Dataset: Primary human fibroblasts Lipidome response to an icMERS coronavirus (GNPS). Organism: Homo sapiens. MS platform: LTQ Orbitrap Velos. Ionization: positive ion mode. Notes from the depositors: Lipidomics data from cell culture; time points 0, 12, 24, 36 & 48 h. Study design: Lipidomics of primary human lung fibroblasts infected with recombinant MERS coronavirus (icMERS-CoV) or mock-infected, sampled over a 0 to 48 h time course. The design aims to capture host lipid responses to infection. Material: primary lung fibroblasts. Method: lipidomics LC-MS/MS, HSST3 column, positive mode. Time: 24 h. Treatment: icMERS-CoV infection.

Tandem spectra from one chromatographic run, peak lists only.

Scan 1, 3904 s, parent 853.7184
184.073:100 162.955:31 185.076:12 794.578:10 712.629:9 426.401:5 425.398:5

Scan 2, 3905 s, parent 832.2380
355.069:100 299.061:50 221.084:38 149.045:34 184.073:33 281.051:30 359.028:27 239.094:24 285.009:23 415.036:23 225.042:20 341.017:15 344.976:10 167.055:9 400.984:9 429.088:7 418.995:6

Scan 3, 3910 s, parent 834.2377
355.068:100 357.066:65 149.044:64 299.061:61 221.083:56 356.069:44 281.050:36 239.094:35 285.009:35 184.072:30 225.042:30 359.027:29 300.061:22 301.058:22 361.025:20 417.033:19 415.034:18 341.016:17 167.055:16 360.027:15 283.047:15 282.050:13 287.005:13 222.083:12 343.014:12 223.079:12 416.035:12 344.975:11

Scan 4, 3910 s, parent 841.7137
184.096:100 823.901:45 782.750:22 781.774:14 656.767:6

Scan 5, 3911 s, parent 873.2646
813.765:100 854.967:71 814.782:56 855.926:34 687.801:23 812.785:16 836.924:14 841.085:11 184.148:10 599.756:10 838.004:7 815.900:7 731.931:6 830.756:6 842.061:6 817.047:5 761.802:5 758.680:5 829.777:5 817.918:4

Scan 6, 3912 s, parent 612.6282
357.093:100 262.248:53 355.066:50 356.134:39 594.655:37 595.412:22 264.270:19 579.205:12 547.734:10 559.732:9 577.654:8 593.752:7 358.083:7 191.093:6 373.143:6 221.163:5 141.030:5 541.763:4 524.613:4 283.200:4 288.305:4 487.578:4

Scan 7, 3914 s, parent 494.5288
476.572:100 439.168:73 477.524:36

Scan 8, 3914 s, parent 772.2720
184.073:100 221.084:84 225.042:69 239.094:54 149.045:51 299.061:43 295.102:27 281.051:26 167.055:15 355.069:11 369.121:11 313.113:5 207.032:5

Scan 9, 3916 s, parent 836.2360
184.073:100 149.044:59 652.597:42 357.067:39 221.083:34 299.061:31 301.058:31 285.009:30 287.006:27 239.094:22 361.025:22 223.080:22 225.042:22 300.061:21 355.069:20 283.048:20 286.010:19 151.041:18 146.981:17 281.050:16 282.051:15 356.069:15 167.055:14 358.066:14 346.973:13 222.084:13 360.026:12 227.039:11

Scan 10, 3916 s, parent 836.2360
357.129:100 776.768:88 356.155:47 355.148:47 777.765:43 358.126:39 359.108:29 283.107:19 505.236:18 281.101:17 819.085:17 507.212:14 506.209:13 431.146:13 651.723:11 282.084:11 184.086:10 432.178:8 504.234:8 267.087:8 433.151:8 269.013:7 284.160:6 817.952:6 581.311:6 430.234:6 579.336:6 268.038:5

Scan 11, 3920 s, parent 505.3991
487.588:100 473.437:16 365.446:14 421.510:13 379.427:13 407.450:12 433.365:12 151.101:11 393.468:11 193.216:10 488.559:9 323.374:8 165.186:8 295.353:8 309.330:8 137.114:7 123.064:7 109.131:7 179.170:6 267.226:6 281.194:6 235.250:6 253.169:5 264.327:5 469.519:5 459.552:4 125.054:4

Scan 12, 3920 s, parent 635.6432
617.732:100 618.711:39 579.630:23 429.474:22 245.165:11 603.704:11 369.443:10 599.807:9 577.689:9 575.710:7 313.244:6 589.796:5 301.299:4

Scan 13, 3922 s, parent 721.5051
702.810:100 703.806:91 184.059:82 594.598:26 580.571:25 704.801:16 595.552:14 663.779:13 662.797:11 661.805:10 689.735:10 593.624:8 685.830:8 660.860:7 185.103:7 686.827:7 688.890:7 684.887:7 455.498:7 579.698:6 665.600:5 619.812:5 566.709:5 623.802:5 664.663:4 581.524:4 647.021:4

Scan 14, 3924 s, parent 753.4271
379.456:100 736.477:47 361.386:42 735.689:22 340.005:16 392.412:16 697.653:12 393.346:10 696.766:10 734.660:9 622.743:5

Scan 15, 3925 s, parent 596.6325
579.726:100 578.738:77 561.689:29 543.769:12 560.676:11 577.763:11 538.741:11 201.232:10 521.680:9 324.385:6

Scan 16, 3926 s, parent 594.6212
576.728:100 577.697:59 536.720:56 295.331:27 310.380:23 267.327:21 559.696:13 239.279:7

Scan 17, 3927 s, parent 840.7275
184.073:100 657.630:30 781.623:22 146.981:10 185.076:7

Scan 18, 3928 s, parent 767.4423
393.420:100 750.554:37 749.834:34 375.434:32 626.651:21 711.699:20 339.999:11 748.995:9 636.838:6 650.866:6 710.837:4

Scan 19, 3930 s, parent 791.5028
606.637:100 435.458:67 417.458:34 184.006:27 774.282:25 605.657:14 321.985:12 772.984:8 185.044:6

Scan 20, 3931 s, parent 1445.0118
1427.424:100 1385.547:97 870.717:90 853.644:75 872.697:64 854.706:58 871.774:55 898.683:51 880.759:51 879.731:47 896.406:44 826.643:42 1428.669:41 1075.814:38 844.570:38 1333.303:34 897.741:32 1075.166:31 1328.331:31 1031.012:31 1155.260:30 837.772:30 808.596:30 835.829:30 899.960:29 1287.264:28 821.422:28 924.543:27

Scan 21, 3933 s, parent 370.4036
300.341:100 282.336:10 353.227:7

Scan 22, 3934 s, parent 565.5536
309.324:100 536.684:71 547.680:70 537.683:54 281.325:45 546.776:33 253.246:21 291.320:19 297.324:19 506.659:14 310.345:13 548.568:12 169.133:10 507.691:9 282.323:9 523.640:8 197.213:7 141.110:7 155.203:6 211.216:6 529.630:6 519.692:4 532.831:4 505.400:4 515.702:4

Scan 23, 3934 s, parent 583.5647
565.654:100 566.605:35 564.900:18 527.472:16 548.614:10 313.251:9 229.172:8 519.620:7 282.315:5 191.209:4 298.322:4 301.375:4 540.664:4

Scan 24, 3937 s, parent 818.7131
184.079:100 800.877:31 185.082:19 677.773:10 311.348:9 186.053:6

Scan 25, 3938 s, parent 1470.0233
897.561:100 869.499:93 879.606:48 851.608:36 895.559:30 871.500:28 853.747:25 877.638:25 1451.551:23 573.637:14 622.514:11 875.672:10 1410.404:10 1376.459:9 847.671:9 1370.542:9 878.375:8 899.549:8 1453.010:8 1417.327:7 1062.050:7 1424.216:7 1409.595:7 841.741:7 845.764:7 1381.405:7 923.563:6 1434.111:6

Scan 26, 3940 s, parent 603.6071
585.691:100 463.503:14 435.488:13 477.556:13 519.571:13 407.444:12 449.510:12 567.674:11 421.475:11 505.595:10 393.429:10 491.529:9 365.393:9 379.415:9 351.383:9 547.698:8 533.617:8 252.261:8 323.331:6 309.309:5 545.695:5 295.263:5 586.614:4 557.681:4 487.564:4

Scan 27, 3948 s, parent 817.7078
184.027:100 799.881:32 184.978:18 676.703:16 186.090:5

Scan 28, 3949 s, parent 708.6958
650.690:100 691.827:80 690.813:63 632.835:44 409.411:34 652.635:30 673.819:23 603.608:23 651.678:22 689.880:22 411.423:17 663.617:16 621.882:15 620.799:12 655.678:8 645.783:7 577.712:7 672.897:7 407.420:6 648.896:6 580.824:6 676.890:5 647.933:5 183.987:5 653.714:5 680.947:4 576.615:4 575.745:4

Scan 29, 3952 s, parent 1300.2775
1141.403:100 1282.247:93 1240.265:67 673.751:50 1183.096:50 1242.366:49 1030.973:41 1031.744:39 724.029:38 825.023:32 1268.112:30 723.085:30 1226.500:29 1216.339:27 1050.231:26 1154.266:26 513.792:25 761.730:25 696.043:25 639.706:25 691.610:24 675.623:24 427.266:24 1264.656:24 689.624:23 709.765:23 447.421:23 927.628:23

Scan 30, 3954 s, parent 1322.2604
673.805:100 672.759:66 1305.396:44 696.705:14 1150.358:8 1265.052:7 1266.314:7 740.599:7 1306.582:7 1131.371:7 1193.148:7 746.766:7 1235.287:6 1291.295:6 811.788:5 687.528:5 695.925:5 1292.429:5 633.698:5 1280.169:5 1093.400:5 669.532:5 694.553:4 615.830:4 1079.085:4 718.500:4 1076.001:4 1222.994:4

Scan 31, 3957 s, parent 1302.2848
1284.391:100 1285.222:35 1242.278:35 1258.342:28 1244.349:23 1270.300:23 1226.348:17 667.733:17 1172.239:17 1245.149:16 679.564:15 1154.336:15 725.759:15 998.088:14 666.935:14 850.135:14 1140.250:13 1021.990:12 873.596:12 692.689:12 1271.229:12 1073.078:11 645.593:11 696.788:11 827.314:11 680.814:11 677.592:10 1035.963:10

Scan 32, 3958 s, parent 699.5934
429.359:100 681.732:47 357.332:45 375.326:16 269.294:5 680.817:4

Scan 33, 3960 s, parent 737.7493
719.760:100 681.702:61 720.769:48 413.342:46 702.725:32 679.861:26 701.934:16 677.814:9 661.809:6 606.800:5 682.710:5 184.087:5 620.807:5 613.661:4 625.793:4 705.815:4

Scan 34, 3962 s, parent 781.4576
407.456:100 389.454:37 764.528:26 340.020:14 763.877:8

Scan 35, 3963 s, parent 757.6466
739.884:100 699.694:66 738.925:20 640.761:13 697.685:12 616.755:11 626.861:9 740.819:9 721.937:9 711.859:8 672.839:7 725.919:6 698.663:6 701.810:5 645.784:4 490.528:4 503.377:4 184.113:4

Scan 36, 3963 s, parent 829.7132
184.016:100 811.880:40 688.793:21 797.790:5

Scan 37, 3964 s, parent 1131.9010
1100.032:100 505.434:58 627.653:22 1060.104:17 1083.013:12 473.429:11 332.366:10 433.356:7 456.515:4

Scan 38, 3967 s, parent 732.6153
184.073:100 120.995:64 102.985:17 193.016:12

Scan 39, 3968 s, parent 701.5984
683.735:100 431.379:87 430.384:86 682.755:63 429.391:50 358.337:42 359.335:37 357.350:32 376.366:15 377.342:12 375.338:10 681.847:6 641.695:5 269.227:5

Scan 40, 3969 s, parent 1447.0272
872.579:100 854.746:59 871.613:49 845.598:35 573.506:33 820.955:31 873.578:27 898.562:25 1429.489:23 846.540:22 847.520:22 599.681:20 1403.781:19 576.966:19 874.766:18 870.659:17 1395.999:16 1428.874:15 853.863:15 822.810:14 575.644:14 1389.553:14 1387.488:14 821.586:13 881.705:12 1164.710:11 899.781:11 825.651:11

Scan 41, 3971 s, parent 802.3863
184.040:100 661.750:69 783.957:29 784.859:27 184.885:10 742.996:7 742.012:5

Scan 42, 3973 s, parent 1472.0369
897.697:100 871.607:84 853.675:61 879.603:57 873.706:39 575.776:23 899.614:20 872.650:19 895.742:16 601.758:16 869.599:15 599.619:15 849.736:12 851.460:11 854.714:11 875.775:11 847.741:10 603.790:9 898.588:9 880.707:9 573.534:9 1191.873:8 1455.077:8 845.612:7 1217.834:7 1440.590:7 881.542:7 863.266:6

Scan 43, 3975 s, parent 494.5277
439.221:100 477.551:54 475.809:41 436.478:19 434.454:17 396.471:17 449.499:16 458.810:15 450.540:14 459.753:12 394.441:11 435.522:8 295.325:8 419.462:8 325.226:8 437.462:8 272.287:7 462.666:7 383.224:7 379.413:7 420.511:7 254.290:7 461.777:6

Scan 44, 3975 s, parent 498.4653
498.465:100 479.538:1 269.302:1 268.299:1 297.334:1 240.268:1

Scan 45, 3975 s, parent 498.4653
479.675:100 480.553:55

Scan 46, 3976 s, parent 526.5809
526.582:100 297.334:24 269.303:23 268.300:18 507.569:16 296.331:16 508.572:8 298.338:4 270.306:4 273.298:3 301.329:3 272.294:2 300.326:2 283.319:1

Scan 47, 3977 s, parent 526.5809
507.919:100 508.853:5

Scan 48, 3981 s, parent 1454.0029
851.677:100 877.691:72 879.686:69 852.634:54 1436.392:50 1435.659:49 865.662:47 878.739:47 850.785:47 875.621:27 880.761:26 1171.940:26 577.645:25 1416.618:22 876.619:21 604.741:21 1394.425:20 603.547:20 853.776:19 602.699:18 829.805:16 1322.323:16 827.604:16 881.725:16 1422.502:15 849.630:14 1121.320:14 1213.818:14

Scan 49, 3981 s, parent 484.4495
427.449:100 428.455:86 466.509:54 467.538:35

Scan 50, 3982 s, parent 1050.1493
525.578:100 526.582:52 524.575:50

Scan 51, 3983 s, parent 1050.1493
525.697:100 524.803:57 526.613:46
